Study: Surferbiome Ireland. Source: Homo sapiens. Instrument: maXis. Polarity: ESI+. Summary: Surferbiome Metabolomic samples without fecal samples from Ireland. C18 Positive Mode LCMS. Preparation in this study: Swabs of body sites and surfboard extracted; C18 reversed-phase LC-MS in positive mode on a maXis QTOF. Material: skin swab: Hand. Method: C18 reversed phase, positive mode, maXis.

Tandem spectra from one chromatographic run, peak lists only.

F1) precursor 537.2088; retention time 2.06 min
337.1050 100
338.1088 28
223.0943 14
339.1121 11
365.1392 11
337.1714 10
225.1109 9
283.1491 9
143.1103 7
292.1303 7
220.1469 6
311.1541 6
534.0261 6
195.1017 6
260.1551 6
186.0846 5
245.0738 5
123.0463 5
281.1127 5
328.1404 5
149.0571 5
225.0753 5
235.1072 5
285.3009 5
309.1202 5
375.1485 5
165.0621 5
233.1467 5
295.1031 5
535.2693 5
202.1387 5
251.1214 5
267.1201 5
188.0694 5
195.1294 5
276.1390 5

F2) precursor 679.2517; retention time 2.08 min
365.1373 100
337.1053 41
366.1414 26
338.1070 15
185.0817 6
343.0697 6
179.0319 5
406.1969 5
341.9109 5
233.1059 5
403.1419 5
223.0378 5
533.0892 5
513.1853 5
156.9136 4
359.1408 4
487.2110 4
660.5209 4
325.1671 4
358.2711 4
677.3167 4
320.1702 4
369.0784 4
374.1365 4
183.0609 4
287.1100 4
289.8549 4
422.1064 4
181.0831 4
235.2382 4
334.1558 4
339.0866 4
376.0576 4
397.1536 4
317.1272 4
363.1791 4

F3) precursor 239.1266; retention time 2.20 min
105.0357 100
163.0758 100
203.0638 63
129.0916 61
180.1134 61
191.1128 49
137.0640 46
97.0657 43
165.0911 43
109.1042 41
137.1012 41
93.0119 40
125.0583 40
155.0750 40
157.1053 37
164.0736 37
93.0675 36
115.0438 36
181.0856 36
204.0650 36
154.0581 35
183.1029 34
99.0440 34
195.0960 34
215.9669 34
111.0452 33
205.1170 33
219.1922 33
133.1041 32
180.0760 32
207.0260 32
95.0823 31
191.0716 31
119.0839 30
183.0625 30
79.0547 30

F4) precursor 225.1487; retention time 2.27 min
123.1143 100
207.1381 99
225.1508 87
145.1054 69
85.0253 57
167.0718 50
206.1165 50
149.0954 49
208.1393 49
105.0354 47
105.0700 44
147.1238 43
193.1282 43
81.0146 41
107.0476 41
166.0641 41
121.0651 40
163.0407 40
193.0582 39
123.0800 38
167.0950 38
183.1425 38
195.0753 38
206.0694 38
135.0932 37
124.1311 36
183.0638 36
161.1318 35
181.1530 35
197.1006 34
145.0384 33
181.0454 33
93.0715 32
158.1013 32
180.1053 32
181.0805 32

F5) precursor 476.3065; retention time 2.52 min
459.2805 100
476.3070 79
133.0872 38
115.0403 38
133.0491 34
107.0476 33
177.1123 26
267.1504 23
221.0798 23
460.2805 23
89.0618 21
267.0875 20
109.0626 19
185.0799 18
209.1184 18
149.0942 17
295.1053 17
263.1260 16
169.0908 16
265.1474 15
329.1613 14
305.1036 14
131.0696 14
173.0609 14
199.0979 13
233.0776 13
117.8387 13
266.1480 13
337.0999 13
138.0689 12
174.1085 12
225.0926 12
260.1582 12
229.0773 12
251.1280 12
179.0704 12

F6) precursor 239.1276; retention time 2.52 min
239.1259 100
163.0764 41
141.0909 38
223.1312 35
178.1208 34
220.1317 30
205.1161 27
143.1079 26
195.0976 25
107.0495 24
221.0769 22
74.9472 21
85.1012 21
125.0628 21
127.0715 20
111.0789 20
135.0953 20
99.0453 19
165.1080 19
223.0979 19
81.0682 19
147.0766 19
151.0384 18
175.0777 18
158.0886 18
220.2619 18
222.1214 17
229.1260 17
95.0474 17
165.0850 17
171.1052 17
161.0995 17
125.0139 16
117.0921 16
131.0778 16
109.0974 16

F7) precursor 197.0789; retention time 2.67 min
197.0805 100
179.1092 12
155.0689 10
161.0919 9
105.0352 8
107.0873 8
119.0892 8
137.0927 8
169.1282 8
109.1004 7
152.0759 7
109.0667 7
168.0507 7
139.0727 7
81.0681 6
133.1022 6
181.0875 6
95.0454 6
138.1016 6
141.0559 6
163.0785 6
145.0979 6
111.0766 6
121.0671 6
171.1051 6
115.0758 5
138.0572 5
195.0794 5
126.1276 5
150.1090 5
151.1165 5
119.0654 5
177.8052 5
167.1063 5
139.1102 5
140.0473 5

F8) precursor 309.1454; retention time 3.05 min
309.1447 100
291.1936 23
307.1508 22
293.2177 21
249.1133 17
161.0972 15
107.0844 15
95.0489 13
154.0978 11
293.1736 11
94.0772 11
139.0798 11
123.0839 10
85.0665 10
97.0678 10
233.1760 10
99.0786 9
171.1522 9
121.1001 9
125.0941 9
251.1924 9
260.1682 9
85.0289 9
152.0614 9
225.0345 9
125.0629 8
153.0921 8
111.0454 8
208.0945 8
231.0772 8
76.0701 8
109.0996 8
247.1354 8
139.0468 8
175.1437 8
177.0879 8

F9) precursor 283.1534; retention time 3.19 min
283.1512 100
261.0429 36
99.0466 22
207.1393 22
125.0583 21
229.1200 18
183.1018 17
165.0914 17
197.1198 16
179.1091 15
267.1932 15
113.0927 12
123.0414 11
165.8828 11
165.1233 11
208.0713 11
239.1477 11
245.1516 11
249.1507 11
157.1015 11
208.1308 11
225.0873 11
268.1671 11
154.0976 10
183.1352 10
253.0903 10
254.1496 10
123.0829 10
230.1291 10
101.0582 10
112.0839 10
263.0816 10
267.1602 10
119.0784 10
137.0963 10
85.0994 10

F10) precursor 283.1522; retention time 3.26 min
283.1525 100
253.0847 19
181.1228 19
189.0876 19
261.0469 19
137.0967 17
149.0944 14
265.1442 13
151.1039 12
99.0429 11
257.1469 11
281.1393 11
97.0658 10
203.0810 10
239.7323 10
177.9194 10
265.1757 10
145.0978 10
109.0704 10
156.1080 10
149.0564 9
95.0475 9
139.0424 9
108.0514 9
127.0368 9
173.1283 9
101.0602 9
160.1272 9
165.0928 9
247.1977 9
109.0995 9
219.1012 9
224.1110 9
176.0663 9
221.1894 9
150.0750 8

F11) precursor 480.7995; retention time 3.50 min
479.2623 100
133.0851 80
177.1102 71
278.1808 52
188.0993 51
221.1390 47
465.2474 47
131.0664 43
479.2313 41
283.1705 40
137.0583 39
275.1482 37
349.1568 36
478.2813 36
197.1003 36
271.1310 32
124.0843 32
155.1007 32
163.0963 32
305.1557 32
116.0759 32
461.2454 32
383.1785 31
199.8419 31
232.1327 31
163.0786 30
245.1313 30
459.7606 30
233.0711 29
314.1169 29
178.1245 29
472.2820 29
193.0717 29
210.1179 29
267.1168 29
136.0907 28

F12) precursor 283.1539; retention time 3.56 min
112.0783 100
283.1508 88
107.0493 80
265.1442 67
267.1893 62
225.1096 59
264.1203 45
263.2101 44
211.1191 41
144.0107 40
241.1347 39
171.1339 39
129.0895 38
261.0280 38
97.0648 38
136.0490 38
139.1127 36
177.8557 36
247.2040 35
108.0762 35
123.1174 35
247.0977 35
249.1831 35
181.0485 34
184.1024 34
266.1173 34
81.0360 34
137.0623 34
139.0819 34
170.1109 34
177.0534 33
114.0864 33
155.1062 33
207.0978 33
249.1487 33
109.0995 32

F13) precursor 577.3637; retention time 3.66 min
365.1384 100
366.1386 48
133.0857 46
177.1132 43
568.8538 42
365.1980 37
577.3650 34
267.1581 26
571.3204 24
153.0558 23
337.1021 23
571.3282 23
439.2257 22
367.1350 21
221.1348 20
546.8477 18
353.1556 18
575.2631 18
209.0789 17
89.0596 16
575.3220 15
569.8506 15
339.1215 14
371.2397 14
283.1719 14
335.1410 13
499.3213 13
575.2957 13
125.0985 12
252.1637 12
515.2911 12
176.1026 12
230.1475 12
355.2005 12
87.0470 12
276.1528 12

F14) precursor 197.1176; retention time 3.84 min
139.1103 100
179.1175 99
127.0827 96
105.0312 95
142.0611 95
133.1042 94
181.1179 82
109.0974 79
113.0272 79
134.1014 78
194.0840 75
155.1036 74
189.0110 74
197.1152 73
122.1061 68
137.0943 68
111.0431 66
131.0800 65
149.0127 62
178.1302 60
139.0798 56
163.0786 53
85.0646 48
180.0788 48
190.9865 48
174.0534 45
163.1573 40
100.9104 38
153.1270 27
151.1190 21
188.1429 8

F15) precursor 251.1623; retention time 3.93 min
251.1652 100
223.0930 33
207.1526 23
232.2784 21
240.1080 21
83.0508 20
134.0624 19
207.1449 19
231.1316 19
153.0779 18
97.1031 18
93.0715 18
110.0651 18
169.1169 18
153.1247 17
170.0539 17
233.1882 17
127.0739 17
174.9859 17
191.1379 17
108.0804 16
233.1512 15
123.0438 15
167.1194 15
177.0826 15
195.1019 15
215.1821 15
235.1333 15
248.0988 15
165.1261 15
245.0616 15
139.1057 14
145.1006 14
156.0832 14
205.0917 14
112.9893 13

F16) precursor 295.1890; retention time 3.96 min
295.1854 100
209.1163 66
277.2209 47
123.0796 38
277.1775 38
231.1526 32
276.2023 32
256.2615 27
109.0684 27
111.0662 26
177.0613 26
156.1079 24
243.0926 24
181.1154 24
149.0273 23
193.1169 23
211.0815 23
249.1957 23
261.1405 23
98.0593 23
150.1335 23
235.1744 23
88.8609 23
127.0716 23
163.1142 22
173.0939 22
107.0722 22
134.1015 22
149.1025 22
197.1144 21
165.0928 21
125.0762 21
207.1305 21
226.1122 21
231.1194 21
118.0806 20

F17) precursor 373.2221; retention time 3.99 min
373.2192 100
149.0597 50
125.0971 41
309.2028 40
261.1084 39
189.1174 36
157.0881 35
121.1066 34
371.2495 33
303.1937 30
355.2472 30
299.2195 29
337.2031 28
167.1076 28
341.1619 26
209.1180 25
355.2174 25
169.0573 24
159.0800 23
185.0774 23
125.0584 23
139.0712 23
155.1060 23
339.2133 23
281.1762 22
315.2103 22
109.0601 22
151.0794 22
187.0948 22
135.0869 22
204.1618 21
227.1267 21
262.0986 21
350.1050 21
353.2362 21
353.0009 21

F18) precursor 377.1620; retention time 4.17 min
258.1024 100
160.9913 24
295.0858 21
197.0826 20
262.1173 19
125.0947 18
259.0993 14
183.1030 13
105.0326 13
109.0683 13
179.0016 13
207.1348 12
221.1509 12
197.0142 11
151.0800 11
281.0994 10
333.1284 10
189.1221 10
195.1267 10
110.1025 10
226.0882 10
180.0441 10
267.0974 10
341.2498 10
157.0457 9
221.1893 9
340.2188 9
156.0582 9
191.1349 9
99.0460 9
139.1174 9
141.0938 9
161.9990 9
185.0962 9
190.1140 9
198.0811 9

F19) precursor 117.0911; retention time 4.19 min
117.0912 100
116.0931 97
116.0660 51
116.2409 39

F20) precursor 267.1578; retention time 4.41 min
267.1576 100
231.1387 21
249.1835 18
137.0990 16
101.0602 15
123.1164 14
221.0740 14
236.0988 14
153.1147 13
161.1273 13
251.1386 13
265.1355 13
122.0654 13
145.1001 13
165.0927 13
250.1787 13
251.1913 13
234.1238 12
99.0824 12
125.0991 12
203.1744 12
108.0844 12
213.1166 12
125.0650 11
175.1040 11
135.1161 11
165.0467 11
103.0381 11
135.0445 11
223.1702 11
127.1141 11
151.1288 11
251.1617 11
213.1601 10
249.1474 10
203.1092 10

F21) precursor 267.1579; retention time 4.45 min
267.1554 100
249.1478 59
93.0657 55
140.1133 53
231.1073 51
95.0843 50
220.1175 49
250.1443 49
217.8965 48
252.1762 48
159.1126 47
173.1002 47
205.1570 46
201.9693 46
240.8193 46
249.2145 46
156.0632 45
149.1147 43
181.1234 43
191.1085 43
149.0936 42
215.1353 42
251.2092 42
85.0665 40
184.1914 40
109.1016 40
225.1149 40
233.1910 40
123.0812 39
238.1989 39
250.1966 39
257.1182 39
99.0460 38
224.1318 38
231.1284 38
254.1442 38

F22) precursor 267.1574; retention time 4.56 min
267.1596 100
251.1667 33
183.1004 23
249.1491 20
251.1976 19
133.0984 18
175.0831 16
121.0628 16
203.1490 15
209.1165 15
231.1436 14
233.1523 14
111.0788 14
207.1416 14
106.9488 14
167.1054 14
265.1032 13
99.0441 13
131.0687 13
155.0270 12
248.1613 12
134.1015 12
80.0797 12
109.0974 11
129.0692 11
173.0976 11
181.0726 11
177.1248 11
231.1073 11
97.9924 11
193.1216 11
200.0669 11
137.0571 11
222.1838 11
85.0976 10
124.1110 10

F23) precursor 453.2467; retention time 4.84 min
453.2469 100
451.2657 20
451.2278 13
434.2564 9
163.1205 8
263.1645 7
435.3236 7
161.1289 7
213.1517 6
323.2011 6
191.1066 6
209.0735 6
301.2138 6
417.2758 6
227.1582 6
94.9817 6
171.1171 6
185.1207 5
419.2996 5
191.1296 5
111.0798 5
375.2606 5
213.0820 5
421.2935 5
451.3251 5
125.0985 5
142.0684 5
237.1082 5
136.0909 5
149.1293 5
209.1210 5
257.0387 5
260.1201 5
320.2105 5
135.1140 5
203.1803 5

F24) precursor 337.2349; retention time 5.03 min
337.2346 100
163.0723 45
151.1116 33
211.0929 30
335.1702 29
190.1253 28
220.1262 27
303.1554 26
335.2759 26
205.1597 26
277.0613 25
291.9128 25
319.2243 25
134.0599 25
331.3130 25
197.1273 24
259.1653 24
197.0975 24
101.0602 23
187.0729 23
158.1086 23
184.1373 23
311.1154 23
149.0640 22
153.0507 22
171.1286 22
211.1507 22
166.1185 22
319.1431 22
133.0973 21
321.2667 21
187.1082 21
189.1121 21
238.0975 21
123.0811 20
217.1136 20

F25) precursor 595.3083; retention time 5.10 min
595.3087 100
593.3262 25
593.3659 18
209.0788 17
407.2040 12
353.1862 10
409.2185 9
147.1181 9
227.1252 8
353.2352 8
557.3225 8
117.0912 8
267.1550 8
410.2112 8
283.1487 7
127.0708 7
301.1826 7
293.2085 6
349.1948 6
592.3334 6
223.1657 6
543.0632 6
367.2137 6
336.2232 6
163.0778 6
121.1014 6
283.2432 5
364.8216 5
165.0928 5
364.2144 5
140.1133 5
179.1052 5
260.1841 5
279.1640 5
306.1533 5
335.2087 5

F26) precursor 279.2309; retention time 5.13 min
135.1161 100
107.0839 96
243.2063 83
279.2274 80
141.1315 76
263.1979 66
233.2196 62
261.2185 62
235.2037 61
115.0737 56
149.0296 55
264.1000 54
165.9315 53
127.0715 51
91.0572 50
95.0505 48
95.0823 48
195.1738 48
123.0458 44
252.7667 44
151.0745 43
177.1220 43
138.1273 43
141.0937 43
159.1207 43
233.1292 43
145.1004 42
219.2217 42
94.0751 41
101.0572 41
127.1118 41
245.1844 41
180.1428 41
113.0906 40
177.1644 40
179.1064 40

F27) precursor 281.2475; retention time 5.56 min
281.2451 100
111.1159 68
263.2386 64
109.1027 50
245.2245 50
119.0856 48
96.0891 48
129.0891 43
197.1580 43
133.1011 43
137.0982 43
246.2371 39
105.0675 37
163.1489 36
221.2337 35
265.1436 35
147.1153 34
161.1347 34
189.1656 33
206.1005 30
99.0777 30
97.1001 28
123.0816 28
165.1230 28
253.1430 28
91.0599 27
112.0825 27
169.1167 27
108.0845 27
219.2112 27
203.1830 26
109.0651 26
121.1019 26
123.1168 26
245.2649 26
134.1060 25

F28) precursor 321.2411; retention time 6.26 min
321.2408 100
135.1141 13
177.1700 13
303.2390 12
264.2369 12
305.2674 10
141.0940 10
119.0136 9
319.1899 9
281.2533 9
299.7943 9
179.9991 8
185.1641 8
95.0806 8
162.1359 8
292.1648 8
111.1125 8
263.2379 8
97.0993 8
100.1213 8
136.1211 8
178.1212 8
235.0924 7
134.0671 7
163.1474 7
159.1203 7
265.1554 7
304.2368 7
107.0826 7
181.1557 7
221.1512 7
93.0831 7
275.2318 7
312.2355 7
103.0383 7
133.0999 7

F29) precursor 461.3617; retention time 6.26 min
363.3098 100
461.3604 34
118.0850 31
153.0924 31
415.3583 29
459.3335 29
364.3124 19
163.0760 16
385.2890 14
257.2493 12
105.0680 12
426.2906 11
109.1017 9
107.9772 9
99.0798 9
363.1344 9
365.3278 8
205.1260 8
173.0586 8
121.1024 8
219.0603 8
195.1238 8
386.2961 8
89.0609 7
165.0828 7
418.1471 7
167.0707 7
159.1153 7
221.1985 7
330.3303 7
139.1129 7
105.0343 7
131.0871 7
133.0858 7
225.1190 7
281.2499 7

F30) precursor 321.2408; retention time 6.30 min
321.2399 100
303.2288 10
282.2509 9
207.1753 8
97.1012 7
263.2340 7
125.1364 7
95.0855 5
109.0973 4
239.2866 4
120.0939 4
129.0910 4
155.1139 4
99.1174 4
152.0984 4
159.1158 4
294.8143 4
147.1239 4
305.2363 4
173.1607 4
151.0962 4
165.1237 4
161.0595 4
212.1750 4
243.2604 4
267.1401 4
85.0831 4
221.2252 4
179.1148 4
105.0701 4
124.9119 4
169.0834 4
278.1549 4
245.7283 4
91.0499 3
137.1319 3

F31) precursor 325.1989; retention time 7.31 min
325.1997 100
273.2588 13
244.1785 10
289.2665 9
287.1641 8
147.1248 8
194.2004 8
279.2462 8
213.1921 7
267.1299 7
323.2604 7
121.0934 7
205.2139 7
323.1886 7
171.1339 7
285.2875 7
91.0516 6
231.2100 6
139.1502 6
187.0648 6
87.1007 6
163.0837 6
185.1584 6
83.0888 6
225.1835 6
125.1318 6
237.1630 6
279.2063 6
154.0360 6
277.2070 6
81.0682 5
167.0679 5
235.2109 5
123.1186 5
151.1191 5
285.1700 5

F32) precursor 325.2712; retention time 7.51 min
325.2741 100
307.2626 22
237.2180 20
123.1119 13
209.1126 13
209.1824 13
121.0955 12
168.8763 12
173.0556 12
307.1869 12
101.0941 12
156.0582 11
135.1161 10
109.1015 10
149.0951 10
179.1756 10
291.2746 10
309.2214 10
277.2399 9
291.1932 9
120.8659 9
150.1358 9
223.1640 9
269.1364 9
279.2726 8
85.9192 8
125.1339 8
158.8768 8
259.3060 8
237.1798 8
323.1791 8
165.1284 7
273.2561 7
153.0925 7
295.1925 7
309.2808 7

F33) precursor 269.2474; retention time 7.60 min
163.1475 100
93.0733 98
251.2374 86
143.1071 77
125.1295 55
185.1526 51
97.0932 50
129.0850 50
127.1231 50
211.2086 50
99.1153 48
121.1033 48
248.0986 48
171.1339 47
215.1791 47
251.1324 47
116.0783 46
195.1690 46
267.1526 45
109.1078 44
123.1149 44
85.0994 43
111.0797 43
113.0970 43
181.1611 43
135.1184 42
167.1410 41
252.2406 41
139.1104 40
251.1999 40
259.7578 39
213.1776 38
171.1105 37
138.1017 35
141.1646 35
147.1194 35

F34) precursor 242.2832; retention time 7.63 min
242.2813 100
99.0441 38
109.1006 37
181.8920 31
149.1001 30
190.0154 30
114.9799 30
105.0272 27
151.0776 25
144.1013 24
113.0949 22
183.9244 21
121.0978 19
139.1080 19
225.1090 19
190.1935 14
196.0859 12
142.1678 3

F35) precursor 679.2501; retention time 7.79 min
365.1367 100
337.1049 72
366.1405 29
309.2789 13
265.2552 8
338.1055 6
339.0976 6
677.4526 5
367.1423 5
133.0876 5
677.4454 4
676.5059 4
373.2451 4
184.0786 4
675.4144 4
677.4040 4
201.1282 4
322.2401 3
127.0872 3
109.1015 3
253.2536 3
395.3414 3
676.4235 3
676.4786 3
177.1220 3
227.1924 3
369.2580 3
495.3311 3
204.0849 3
261.2849 3
322.9613 3
251.1638 3
399.2480 3
175.1342 3
242.1697 3
483.8341 3

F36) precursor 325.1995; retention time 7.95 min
325.1989 100
161.1299 14
300.1727 11
97.0992 9
173.9906 9
110.1068 8
221.2279 8
127.0739 8
281.2796 7
157.9838 7
145.1245 7
273.0659 7
143.1056 7
155.1038 7
269.1318 7
186.1688 7
264.1332 7
198.2268 7
95.0998 6
267.1528 6
306.2090 6
193.1603 6
298.2506 6
95.0824 6
252.2110 6
310.3134 6
284.2746 5
289.1450 5
323.2582 5
281.2496 5
309.2762 4
225.1091 4
281.0763 4
223.2430 3
308.2648 3
283.2600 2

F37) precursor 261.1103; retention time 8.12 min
261.1105 100
169.0831 19
197.0781 12
217.0786 12
243.1608 12
139.1080 12
185.1260 12
186.1280 11
139.0752 10
184.0969 10
243.1297 9
121.1022 8
209.1165 8
157.0631 8
245.2358 7
257.9380 5
205.8324 4
173.9460 1

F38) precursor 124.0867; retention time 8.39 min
124.0864 100
123.0907 30
124.0369 6
123.0392 5
124.1286 2

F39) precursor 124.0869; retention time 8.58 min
124.0862 100
107.0680 2

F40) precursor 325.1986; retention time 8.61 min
325.1997 100
284.2916 43
285.2942 17
265.2527 12
87.0434 11
109.0624 11
239.9945 11
99.0462 11
203.1211 11
177.1225 10
228.1048 10
289.1692 10
323.1837 9
153.1298 9
323.2087 9
111.1147 9
266.2786 8
221.1869 8
167.1068 7
268.1549 7
304.0464 7
286.0105 7
149.0592 6
191.1024 6
285.0532 4
201.0723 3
174.0093 1
291.9884 1
